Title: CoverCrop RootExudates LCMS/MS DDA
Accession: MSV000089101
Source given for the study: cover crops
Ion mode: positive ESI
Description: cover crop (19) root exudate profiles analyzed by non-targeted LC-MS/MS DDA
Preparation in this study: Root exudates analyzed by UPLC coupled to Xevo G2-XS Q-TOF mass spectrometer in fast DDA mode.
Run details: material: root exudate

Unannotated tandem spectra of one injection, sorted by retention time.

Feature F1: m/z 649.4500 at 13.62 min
{"peaks": [[114.0660, 4], [117.0898, 4], [168.1842, 9], [211.0880, 4], [211.1006, 5], [282.1783, 5], [299.2866, 4], [329.2137, 4], [438.1597, 5], [575.8582, 4], [586.2811, 4], [649.4574, 100]]}

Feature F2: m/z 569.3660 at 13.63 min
{"peaks": [[89.0660, 33], [117.0921, 34], [123.1255, 33], [133.0725, 28], [133.0821, 100], [133.0932, 77], [151.0942, 31], [157.0963, 28], [177.1115, 62], [204.1364, 28], [239.1450, 36], [250.1138, 39], [269.2325, 34], [287.2410, 81], [313.2005, 28], [315.3016, 77], [371.2173, 47], [371.2395, 72], [371.7471, 38], [481.2798, 31], [531.3871, 38], [552.2537, 31]]}

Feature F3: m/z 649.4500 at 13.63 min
{"peaks": [[131.0858, 41], [171.1510, 80], [202.1297, 34], [211.0974, 31], [217.1158, 32], [228.9661, 34], [266.1774, 34], [279.1239, 100], [303.2106, 32], [306.2465, 34], [343.1355, 34], [361.2727, 34], [370.3073, 37], [381.1735, 34], [430.2993, 34], [440.1910, 34], [464.4398, 34], [475.2476, 61], [544.2742, 41], [605.3655, 37], [609.4297, 31], [614.6099, 37]]}

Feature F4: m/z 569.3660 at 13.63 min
{"peaks": [[133.0842, 100], [133.0908, 55], [175.0980, 24], [178.1179, 24], [207.1147, 24], [209.1913, 24], [221.1377, 27], [264.1784, 24], [272.2795, 24], [281.2769, 35], [287.9840, 36], [327.1968, 24], [366.3054, 25], [371.2361, 64], [385.2539, 29], [401.2026, 24], [410.3407, 24], [419.4650, 35], [423.4309, 25], [524.0785, 24], [529.2880, 25], [559.3928, 24]]}

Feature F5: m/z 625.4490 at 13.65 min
{"peaks": [[188.1038, 46], [190.1711, 64], [229.1315, 69], [299.2817, 51], [309.2829, 62], [324.2415, 69], [328.2165, 77], [378.2824, 54], [477.2828, 59], [516.4233, 100], [563.4639, 49], [566.3677, 79], [569.3089, 64], [572.5875, 59], [608.4978, 64]]}

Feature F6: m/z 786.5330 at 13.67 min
{"peaks": [[146.9627, 5], [150.1863, 4], [173.1178, 3], [227.2125, 6], [450.2939, 5], [481.4566, 4], [541.2543, 6], [551.3427, 5], [593.5088, 4], [614.4852, 4], [641.2686, 3], [650.6526, 3], [740.4701, 4], [786.5445, 100]]}

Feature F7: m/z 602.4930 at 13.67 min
{"peaks": [[89.0647, 100], [133.0863, 42], [217.1037, 40], [228.1281, 38], [320.1607, 40], [320.2586, 81], [333.3130, 42], [369.3734, 50], [387.2366, 38], [412.4099, 56], [443.2758, 38], [492.9331, 46], [547.0231, 71], [574.3386, 52], [585.4194, 50]]}

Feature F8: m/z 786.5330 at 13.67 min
{"peaks": [[169.1943, 3], [173.0846, 2], [312.3417, 2], [380.2355, 4], [449.4204, 2], [542.3641, 2], [574.0436, 3], [624.5389, 2], [662.4554, 2], [664.4774, 2], [689.4517, 2], [704.9620, 3], [750.4930, 2], [758.0402, 4], [771.4052, 2], [786.5379, 100]]}

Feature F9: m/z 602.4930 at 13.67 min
{"peaks": [[142.0688, 76], [251.1580, 92], [264.2649, 80], [320.2595, 80], [368.3289, 92], [434.3154, 100], [571.4978, 72], [584.4340, 72]]}

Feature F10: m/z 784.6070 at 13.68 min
{"peaks": [[157.0997, 29], [186.1212, 100], [233.1701, 29], [297.2784, 29], [331.2039, 32], [371.2500, 50], [393.2621, 32], [394.2132, 37], [419.2899, 37], [448.2809, 39], [450.2717, 31], [497.1069, 29], [499.2767, 53], [564.5054, 29], [607.2602, 42], [621.4197, 35], [622.4495, 74], [654.5665, 32], [722.4268, 34], [737.5106, 37], [744.3488, 32], [767.5380, 42]]}

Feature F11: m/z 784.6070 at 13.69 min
{"peaks": [[117.0944, 49], [157.1185, 41], [173.1242, 45], [186.1238, 59], [206.1387, 35], [244.1694, 100], [273.1873, 39], [283.0614, 47], [291.1870, 41], [367.2933, 45], [424.6522, 47], [465.3256, 45], [562.3958, 37], [578.0673, 47], [621.4194, 47], [704.4882, 39], [715.3977, 41], [722.1379, 92], [724.8568, 39], [736.9897, 45], [767.4985, 41], [784.6187, 75]]}

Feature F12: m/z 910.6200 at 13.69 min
{"peaks": [[117.0935, 8], [123.0440, 10], [197.1187, 9], [244.1616, 8], [542.3129, 14], [542.9930, 8], [601.5659, 8], [662.6509, 11], [678.7775, 12], [796.6104, 8], [866.6112, 9], [893.1445, 8], [893.8986, 7], [894.9736, 8], [910.6129, 100]]}
